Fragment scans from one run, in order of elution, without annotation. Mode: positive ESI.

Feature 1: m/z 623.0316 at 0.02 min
(269.9230,38), (289.9305,53), (331.9448,85), (351.9502,50), (353.9502,51), (393.9638,189), (413.9704,119), (415.9648,104), (455.9819,164), (457.9810,49), (475.9910,200), (477.9837,266), (540.0050,852), (541.0079,129), (558.0152,226), (623.0314,1000)

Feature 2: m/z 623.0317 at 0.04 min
(289.9303,41), (331.9438,92), (351.9522,62), (373.9578,45), (393.9644,147), (413.9711,122), (415.9666,159), (455.9834,155), (475.9898,171), (477.9855,326), (478.9774,41), (540.0044,896), (541.0042,96), (558.0174,265), (559.0170,50), (623.0314,1000)

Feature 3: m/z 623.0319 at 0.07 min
(289.9314,41), (331.9431,81), (351.9501,60), (393.9633,191), (413.9714,98), (415.9660,81), (455.9817,148), (457.9785,50), (475.9898,184), (477.9864,283), (540.0045,766), (541.0060,92), (558.0133,252), (623.0326,1000)

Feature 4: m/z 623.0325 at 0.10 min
(331.9435,74), (351.9518,65), (393.9637,177), (413.9698,111), (415.9655,116), (455.9823,158), (457.9791,48), (475.9902,210), (477.9857,329), (540.0040,799), (541.0063,82), (558.0163,262), (623.0317,1000)

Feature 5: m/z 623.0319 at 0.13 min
(289.9341,43), (331.9445,82), (351.9500,65), (393.9613,128), (395.9581,45), (413.9694,87), (415.9660,98), (455.9819,145), (457.9755,47), (475.9895,206), (477.9850,281), (540.0034,811), (541.0092,81), (558.0134,224), (623.0322,1000)

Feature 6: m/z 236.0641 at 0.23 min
(148.9888,512), (149.9937,24), (162.0217,1000), (163.0244,52), (164.0204,43), (176.0377,25), (176.9868,11), (177.0462,387), (178.0482,33), (179.0440,26), (192.0728,32), (236.0640,126)

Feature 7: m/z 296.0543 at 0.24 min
(71.0413,28), (86.0670,261), (104.0799,1000), (105.0840,48), (112.8686,14), (114.8669,20), (117.9794,12), (161.9739,83), (236.9767,222), (238.9756,18), (296.0533,83)

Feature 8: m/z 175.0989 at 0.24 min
(70.0333,1000), (71.0350,62), (72.0514,66), (84.0521,62), (88.0447,42), (98.0319,98), (112.0565,42), (114.0347,37), (116.0449,168), (130.0732,319), (130.0985,38), (158.0697,123), (175.0968,60)

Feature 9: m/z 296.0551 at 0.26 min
(71.0424,27), (86.0673,257), (87.0691,12), (104.0803,1000), (105.0838,49), (112.8701,19), (117.9803,139), (118.9855,11), (161.9744,470), (162.9790,28), (163.9755,37), (236.1354,11), (236.9778,267), (238.9726,12), (296.0554,119)

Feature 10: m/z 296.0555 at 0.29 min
(71.0423,16), (86.0674,267), (87.0699,18), (104.0804,1000), (105.0844,37), (112.8706,20), (114.8682,21), (117.9808,100), (119.9771,11), (161.9748,349), (162.9759,20), (163.9749,41), (230.1246,14), (236.1334,11), (236.9779,270), (238.9789,24), (296.0550,98)

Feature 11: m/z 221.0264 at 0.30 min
(74.0284,96), (84.0507,498), (85.0561,92), (86.0316,120), (87.0147,124), (96.0137,101), (98.0311,136), (102.0279,1000), (104.0801,409), (110.9761,61), (126.0315,167), (130.0397,82), (130.0621,496), (133.0126,89), (138.0338,159), (138.0789,64), (143.0144,102), (144.0429,181), (146.0454,432), (158.0183,64), (158.0601,105), (161.0251,118), (161.0704,96), (176.1087,562), (177.1118,108), (186.0951,65), (188.0704,293), (206.0867,225)

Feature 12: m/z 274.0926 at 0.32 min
(84.0141,27), (90.0257,82), (123.0295,45), (124.0128,30), (124.9917,65), (126.0000,30), (130.0255,26), (140.9889,436), (141.0270,27), (141.9953,33), (143.0058,31), (151.0659,52), (156.9863,43), (166.9705,72), (168.0418,29), (169.0223,57), (169.0758,38), (175.0990,45), (184.9812,37), (185.0433,77), (187.0179,530), (188.0215,38), (189.0166,36), (200.0673,1000), (201.0737,101), (202.0848,25), (244.0596,69), (274.0948,61)

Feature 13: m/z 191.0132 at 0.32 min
(67.0215,116), (68.0209,44), (70.0351,106), (82.0360,63), (84.0144,239), (84.0515,1000), (84.9999,58), (85.0541,120), (86.0693,50), (87.0106,45), (97.0095,50), (98.0303,64), (101.0312,46), (104.0331,47), (108.0526,46), (112.0500,117), (121.0274,45), (126.0679,87), (127.0643,46), (128.0455,100), (130.0280,89), (130.0628,149), (140.0469,53), (144.0883,60), (152.0471,70), (158.0640,53), (174.0566,43), (189.1187,63)

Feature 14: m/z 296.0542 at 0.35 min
(72.0496,62), (86.0669,396), (88.0105,97), (97.0004,105), (98.0688,68), (104.0797,740), (112.0131,63), (118.0603,81), (120.0563,112), (127.0124,123), (128.0826,119), (132.0792,126), (138.0309,68), (143.0359,80), (144.0418,86), (156.0442,74), (161.0470,188), (161.9738,60), (166.0514,75), (168.0804,67), (212.1107,262), (230.1232,1000), (231.1255,150), (236.1348,62), (236.9775,156), (258.1203,332), (276.1306,186), (296.0532,63)

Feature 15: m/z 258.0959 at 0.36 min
(80.0190,16), (84.9991,13), (86.0671,83), (97.0003,12), (98.9564,46), (104.0798,213), (124.0143,1000), (124.9749,312), (125.0172,57), (126.0408,15), (166.0424,42), (184.0541,180), (258.0954,17)

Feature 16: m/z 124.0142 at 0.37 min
(78.0031,665), (79.0100,93), (80.0192,1000), (81.0226,68), (82.0375,13), (93.0182,14), (96.0162,276), (97.0176,15), (98.9553,14), (105.0190,22), (105.0434,11), (106.0026,42), (124.0143,628)

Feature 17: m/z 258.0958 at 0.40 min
(71.0412,20), (80.0187,16), (84.0143,32), (84.0506,45), (84.9982,31), (86.0668,186), (97.0003,13), (98.9562,80), (104.0798,352), (105.0822,14), (112.0238,42), (115.0116,16), (124.0142,1000), (124.9750,521), (125.0169,68), (125.9789,10), (126.0408,19), (129.0774,18), (130.0249,70), (132.0779,12), (147.0532,11), (166.0419,79), (171.0428,13), (184.0542,310), (185.0548,16), (195.0949,14), (258.0962,23)

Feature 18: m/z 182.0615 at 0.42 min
(65.0070,32), (77.0075,76), (79.0240,22), (91.0256,1000), (92.0293,37), (94.0364,51), (95.0209,368), (103.0276,35), (105.0171,52), (107.0223,174), (109.0375,30), (117.0316,28), (118.0381,53), (119.0234,592), (120.0291,49), (120.0546,23), (121.0385,25), (122.0354,64), (123.0184,385), (124.0224,29), (134.0366,30), (135.0432,27), (136.0515,561), (137.0540,31), (138.0310,45), (147.0202,78), (150.0336,243), (165.0327,22)

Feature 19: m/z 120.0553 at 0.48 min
(65.0057,31), (77.0080,559), (78.0095,26), (80.0236,32), (91.0256,373), (92.0294,65), (93.0286,22), (94.0394,22), (95.0196,216), (96.0263,26), (102.0194,89), (103.0269,1000), (104.0295,157), (105.0173,385), (106.0234,30), (117.0290,28), (118.0384,84), (120.0543,176)

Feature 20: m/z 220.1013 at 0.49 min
(69.9979,106), (84.9997,414), (85.0358,95), (86.0670,143), (90.0259,276), (95.0213,303), (96.0520,143), (97.9960,579), (103.0270,172), (108.0408,147), (113.0315,88), (120.0559,356), (124.0503,1000), (130.0401,537), (132.0202,242), (138.0314,166), (142.0630,314), (142.0992,116), (146.0575,232), (157.0550,170), (158.0385,402), (159.0448,84), (166.0665,99), (184.0782,200), (185.0620,182), (186.0714,305), (202.0877,171), (202.1255,415)

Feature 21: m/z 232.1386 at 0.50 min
(70.0325,18), (74.0285,16), (84.0149,29), (84.0515,19), (84.9988,1000), (86.0028,27), (86.0671,68), (88.0824,16), (89.0138,16), (98.0333,15), (99.9933,17), (116.0443,27), (120.0553,16), (124.9946,16), (127.0075,149), (129.0557,25), (129.0780,15), (130.0396,18), (142.0999,23), (143.0042,18), (144.0790,134), (158.0602,27), (170.0963,35), (171.0725,42), (173.0589,82), (176.0728,57), (214.1283,49), (232.1376,180)

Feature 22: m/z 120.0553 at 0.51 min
(77.0076,613), (78.0108,23), (79.0259,53), (91.0255,493), (92.0281,29), (93.0387,51), (95.0203,213), (96.0245,24), (102.0198,99), (103.0269,1000), (104.0294,164), (105.0182,361), (106.0211,46), (118.0379,102), (120.0542,161)

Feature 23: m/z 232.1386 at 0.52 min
(70.0340,26), (74.0281,28), (84.0153,23), (84.0499,19), (84.9986,1000), (86.0027,32), (86.0675,26), (87.0029,19), (88.0823,16), (99.9939,21), (104.0793,14), (112.0135,14), (116.0451,17), (118.0393,14), (127.0077,130), (129.0031,23), (129.0526,20), (130.0258,16), (140.0819,18), (144.0573,21), (144.0794,81), (170.0988,15), (171.0706,22), (172.1134,14), (173.0590,67), (176.0724,42), (214.1241,36), (232.1385,124)

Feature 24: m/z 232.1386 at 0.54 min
(84.0140,22), (84.0514,33), (84.9988,1000), (86.0026,26), (86.0673,37), (88.0830,20), (98.0326,20), (99.9936,13), (118.0394,15), (127.0080,89), (128.0069,15), (129.0037,12), (129.0479,13), (129.0832,16), (143.0340,12), (144.0785,120), (158.0386,13), (158.0599,17), (166.1030,13), (168.0780,15), (170.0927,17), (171.0704,23), (173.0611,72), (174.0615,13), (176.0704,31), (187.0644,11), (214.1261,56), (232.1378,121)

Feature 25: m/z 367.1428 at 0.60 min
(118.0388,92), (120.0551,259), (130.0409,251), (132.0560,118), (143.0501,71), (144.0575,313), (145.0557,80), (146.0372,699), (147.0424,67), (156.0588,334), (159.0691,88), (168.0588,138), (170.0401,113), (171.0714,56), (172.0401,108), (173.0864,118), (183.0727,110), (188.0517,1000), (189.0551,112), (207.0957,146), (217.0805,163), (218.0490,138), (229.0822,332), (258.0990,128), (276.1086,112), (281.1374,65), (303.1207,104), (332.1029,232)

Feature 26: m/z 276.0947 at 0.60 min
(81.0032,38), (84.0143,123), (84.0515,72), (86.0672,188), (96.0166,137), (97.0001,62), (98.0332,74), (98.9498,35), (104.0262,36), (105.0434,173), (109.0014,48), (120.0537,37), (122.0709,44), (126.0291,218), (127.0131,40), (133.0073,57), (138.0316,1000), (139.0339,56), (140.9896,48), (144.0425,230), (145.0498,37), (154.1013,38), (157.1128,86), (185.0803,35), (187.0184,41), (191.0091,31), (198.1048,31), (200.0653,71)

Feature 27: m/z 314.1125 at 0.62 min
(86.0665,13), (96.0521,16), (103.0114,21), (105.0435,43), (106.0382,423), (107.0416,34), (116.0441,15), (120.0559,26), (124.0505,157), (127.0088,64), (134.0360,726), (135.0391,72), (136.0536,24), (145.0366,14), (149.0828,18), (152.0482,1000), (153.0515,84), (166.0661,16), (170.0227,12), (180.0699,16), (185.0786,19), (187.0519,14), (211.0731,66), (213.1070,14), (236.0765,20), (270.1495,13), (296.1003,52), (314.1135,33)

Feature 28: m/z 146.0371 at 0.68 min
(65.0062,55), (77.0072,18), (84.0141,86), (84.0527,16), (89.0089,47), (90.0176,82), (91.0254,1000), (92.0296,50), (103.0259,37), (115.0279,268), (116.0314,140), (117.0314,772), (118.0388,623), (119.0426,35), (127.0280,76), (128.0247,41), (129.0305,16), (130.0244,19), (142.0394,29), (143.0490,422), (144.0565,354), (146.0361,24)

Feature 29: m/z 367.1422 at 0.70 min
(118.0393,113), (120.0546,80), (130.0403,284), (132.0568,138), (144.0577,391), (145.0582,80), (146.0368,685), (147.0415,86), (156.0587,349), (168.0598,149), (170.0399,136), (171.0706,70), (172.0403,121), (173.0865,168), (182.0390,70), (183.0718,101), (188.0518,1000), (189.0545,186), (202.0666,77), (217.0799,191), (218.0497,125), (229.0816,343), (230.0662,67), (258.0980,133), (276.1089,83), (303.1219,83), (332.1010,265), (349.1283,80)

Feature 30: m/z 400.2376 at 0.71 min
(86.0676,23), (95.0321,385), (96.0350,31), (105.0431,22), (113.0450,58), (120.0548,24), (121.0750,29), (129.0797,15), (144.0571,16), (146.0368,25), (173.0853,22), (188.0518,80), (189.0542,15), (237.1443,36), (242.0838,24), (261.1484,21), (279.1575,346), (280.1605,70), (295.1541,30), (297.1686,1000), (298.1724,184), (299.1760,24), (313.1675,32), (338.2342,133), (339.2346,27), (341.1616,15), (356.2456,377), (357.2482,73)

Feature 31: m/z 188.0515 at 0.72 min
(91.0252,210), (115.0282,365), (116.0338,71), (117.0325,192), (118.0395,1000), (119.0426,54), (127.0291,26), (128.0265,18), (132.0560,12), (140.0249,13), (141.0325,15), (142.0418,250), (143.0498,689), (144.0567,229), (145.0603,22), (146.0371,292), (147.0404,27), (155.0382,55), (170.0391,101), (171.0430,11)

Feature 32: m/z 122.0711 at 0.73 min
(77.0079,596), (78.0107,56), (79.0237,445), (80.0276,46), (81.0051,12), (95.0209,241), (96.0239,27), (102.0191,30), (103.0268,825), (104.0301,138), (105.0175,335), (105.0425,1000), (106.0207,13), (106.0460,101), (120.0551,11)

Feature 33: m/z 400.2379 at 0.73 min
(95.0322,382), (96.0349,16), (113.0444,73), (120.0552,18), (121.0753,17), (122.0463,21), (131.0607,14), (144.0577,16), (146.0370,31), (173.0876,20), (188.0510,77), (189.0543,19), (198.0740,14), (217.0808,22), (237.1437,36), (270.1234,15), (279.1570,319), (280.1606,57), (295.1508,22), (297.1693,1000), (298.1727,180), (313.1635,30), (315.1230,18), (338.2352,113), (339.2385,24), (356.2453,340), (357.2470,73), (358.2483,13)

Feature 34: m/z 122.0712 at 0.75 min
(77.0077,601), (78.0054,23), (79.0238,429), (80.0256,55), (95.0204,294), (102.0192,14), (103.0267,646), (104.0315,75), (105.0177,394), (105.0428,1000), (106.0180,23), (106.0464,142)

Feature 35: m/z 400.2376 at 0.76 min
(86.0673,14), (95.0322,417), (96.0348,31), (113.0445,56), (120.0562,16), (121.0772,24), (122.0451,12), (144.0572,18), (146.0363,19), (173.0855,24), (188.0519,64), (189.0545,13), (205.0790,15), (217.0798,24), (237.1450,43), (279.1571,341), (280.1616,67), (295.1539,24), (297.1688,1000), (298.1724,173), (299.1759,32), (313.1648,42), (315.1210,22), (338.2349,137), (339.2382,23), (356.2451,362), (357.2501,61), (358.2520,14)

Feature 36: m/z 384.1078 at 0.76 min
(95.0316,234), (113.0445,27), (120.0553,27), (136.0386,122), (144.0576,21), (146.0375,92), (147.0417,19), (148.0397,28), (162.0566,238), (163.0588,26), (188.0494,283), (189.0535,41), (192.0329,167), (205.0784,44), (206.0501,116), (207.0511,14), (234.0466,162), (235.0476,21), (252.0581,1000), (253.0605,122), (261.1453,19), (279.1577,460), (280.1612,68), (281.1655,17), (295.1534,20), (338.2326,166), (339.2374,35), (384.1090,25)

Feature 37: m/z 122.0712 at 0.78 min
(65.0071,12), (77.0079,627), (78.0109,36), (79.0240,413), (80.0260,33), (95.0203,262), (96.0218,17), (102.0202,29), (103.0269,835), (104.0305,108), (105.0175,473), (105.0426,1000), (106.0207,40), (106.0455,139)

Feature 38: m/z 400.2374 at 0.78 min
(95.0319,339), (96.0351,24), (113.0452,46), (120.0551,23), (121.0746,26), (122.0455,16), (131.0620,12), (146.0371,19), (150.0702,12), (173.0882,22), (188.0511,53), (217.0773,12), (235.1312,15), (237.1452,43), (261.1449,11), (270.1236,11), (279.1574,278), (280.1610,62), (295.1547,18), (297.1689,1000), (298.1732,172), (299.1778,17), (313.1634,38), (338.2341,125), (339.2354,31), (341.1646,14), (356.2451,365), (357.2485,77)

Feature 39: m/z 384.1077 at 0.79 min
(95.0322,353), (113.0445,28), (120.0561,44), (132.0569,21), (136.0382,150), (144.0584,35), (146.0373,135), (147.0410,26), (159.0697,22), (162.0565,210), (163.0610,21), (188.0498,396), (189.0547,70), (192.0329,158), (198.0725,19), (205.0802,48), (206.0489,104), (234.0466,160), (252.0578,1000), (253.0616,74), (261.1464,32), (279.1571,694), (280.1609,110), (281.1661,19), (295.1539,29), (338.2336,188), (339.2366,38), (384.1041,24)

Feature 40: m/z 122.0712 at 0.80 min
(77.0078,531), (78.0114,35), (79.0239,332), (80.0245,42), (95.0211,189), (96.0201,15), (102.0202,16), (103.0269,633), (104.0304,96), (105.0175,340), (105.0429,1000), (106.0234,22), (106.0459,113)

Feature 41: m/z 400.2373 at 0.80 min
(95.0320,445), (96.0355,28), (113.0446,48), (120.0554,17), (121.0762,22), (122.0449,20), (144.0574,18), (146.0367,28), (150.0681,15), (173.0875,15), (185.0781,14), (188.0507,62), (217.0800,24), (237.1442,42), (261.1500,12), (279.1578,325), (280.1604,62), (295.1532,16), (297.1693,1000), (298.1718,146), (299.1756,18), (313.1651,30), (315.1229,17), (338.2330,135), (339.2374,30), (341.1616,13), (356.2451,420), (357.2479,65)

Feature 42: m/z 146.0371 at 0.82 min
(65.0073,48), (77.0093,20), (84.0159,40), (86.0667,19), (89.0088,45), (90.0165,64), (91.0257,1000), (92.0287,43), (102.0210,14), (103.0262,25), (105.0177,28), (109.0032,13), (111.9973,15), (113.0023,18), (115.0286,237), (116.0302,79), (117.0316,749), (118.0390,646), (119.0423,37), (123.9941,13), (127.0318,61), (128.0250,36), (129.0289,23), (142.0419,71), (143.0493,352), (144.0573,361), (146.0372,36)

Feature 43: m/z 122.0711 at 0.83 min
(77.0080,705), (78.0120,41), (79.0237,450), (80.0264,26), (81.0028,15), (95.0211,186), (96.0256,23), (97.0272,10), (102.0216,10), (103.0269,694), (104.0310,120), (105.0177,439), (105.0430,1000), (106.0209,21), (106.0467,71)

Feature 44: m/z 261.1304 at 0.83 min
(69.0397,31), (84.0149,1000), (84.0516,86), (86.0312,50), (86.0671,562), (87.0683,40), (102.0262,60), (105.0428,56), (114.0297,64), (118.0378,57), (124.9756,52), (127.0110,32), (129.0771,42), (130.0246,159), (132.0777,193), (136.0497,29), (142.0270,194), (144.0575,34), (146.0393,47), (152.0837,145), (169.0659,119), (170.0386,109), (170.1000,70), (188.0513,146), (191.0040,30), (197.1104,32), (198.0937,232), (244.1034,75)

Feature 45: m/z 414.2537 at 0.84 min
(95.0323,343), (96.0358,24), (107.0596,24), (113.0443,40), (121.0764,32), (127.0085,61), (129.0780,62), (136.0394,28), (146.0370,28), (149.0741,30), (158.0964,32), (162.0189,28), (185.0782,69), (188.0510,92), (237.1453,124), (253.1390,47), (261.1456,28), (279.1574,511), (280.1609,112), (293.1757,34), (309.1148,100), (311.1854,1000), (312.1885,182), (327.1804,27), (338.2334,213), (339.2354,65), (370.2620,393), (371.2651,78)

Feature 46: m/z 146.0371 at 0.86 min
(62.9928,15), (65.0071,36), (77.0079,23), (84.0148,41), (84.0512,19), (86.0667,16), (89.0083,48), (90.0168,98), (91.0255,1000), (92.0297,85), (103.0269,14), (105.0143,15), (115.0285,292), (116.0324,121), (117.0316,900), (118.0391,680), (119.0420,62), (126.0230,20), (127.0282,34), (128.0260,57), (129.0312,20), (134.0342,15), (142.0410,53), (143.0498,363), (144.0573,433), (146.0375,27)

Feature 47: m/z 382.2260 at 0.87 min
(93.0419,18), (95.0319,422), (96.0344,21), (113.0441,40), (118.0395,22), (120.0558,31), (121.0758,21), (129.0773,18), (136.0511,27), (144.0580,36), (146.0367,138), (147.0410,17), (159.0690,22), (162.0560,20), (188.0515,406), (189.0560,41), (205.0788,65), (237.1463,26), (245.0225,30), (252.0568,47), (261.1454,41), (279.1572,1000), (280.1609,167), (281.1644,23), (283.1001,17), (295.1549,54), (338.2335,383), (339.2378,76)

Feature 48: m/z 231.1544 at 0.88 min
(69.0368,20), (70.0332,57), (72.0493,298), (84.0513,28), (84.9989,1000), (86.0020,60), (86.0672,300), (87.0686,10), (98.9483,12), (105.0434,11), (116.0448,98), (127.0068,33), (132.0765,26), (144.0785,57), (150.0680,12), (155.0479,13), (155.0733,15), (156.0583,23), (168.0572,24), (169.0892,49), (173.0602,40), (179.0729,10), (183.0730,11)

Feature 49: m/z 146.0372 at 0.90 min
(65.0055,40), (77.0094,21), (84.0145,28), (86.0681,18), (89.0089,59), (90.0170,108), (91.0256,1000), (92.0302,94), (95.0227,12), (103.0291,15), (104.0214,21), (105.0165,17), (113.0033,22), (115.0285,280), (116.0294,72), (117.0319,812), (118.0394,746), (119.0425,42), (126.0197,27), (127.0290,74), (128.0269,42), (129.0305,25), (130.0266,22), (142.0421,115), (143.0496,471), (144.0301,21), (144.0571,392), (146.0363,27)

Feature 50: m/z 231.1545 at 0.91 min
(70.0333,186), (72.0494,988), (73.0529,98), (79.0223,26), (84.0145,34), (84.0529,42), (84.9986,1000), (86.0031,62), (86.0668,688), (99.9941,23), (112.0613,18), (116.0453,253), (119.0334,20), (122.0351,18), (127.0073,92), (129.0480,22), (132.0777,84), (144.0598,22), (144.0785,83), (146.0377,21), (155.0695,21), (156.0578,51), (157.0608,24), (168.0611,28), (169.0515,19), (169.0849,59), (173.0582,46), (179.0758,23)

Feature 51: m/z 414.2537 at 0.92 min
(95.0320,397), (96.0346,27), (113.0444,59), (121.0771,21), (127.0066,44), (129.0774,51), (136.0378,26), (149.0736,29), (158.0957,27), (185.0781,27), (188.0525,117), (189.0543,23), (235.1283,22), (237.1432,97), (261.1465,24), (279.1564,460), (280.1601,81), (293.1728,46), (309.1155,104), (310.1179,22), (311.1850,1000), (312.1886,217), (327.1831,39), (338.2333,181), (339.2405,34), (368.1932,24), (370.2617,367), (371.2651,66)

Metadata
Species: Aureoboletus mirabilis
Instrument: impact HD
Material: mushroom fruiting body tissue
Extract: methanol
Setting: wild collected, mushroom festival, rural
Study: Mount Pisgah Mushrooms 2019 Samples
MassIVE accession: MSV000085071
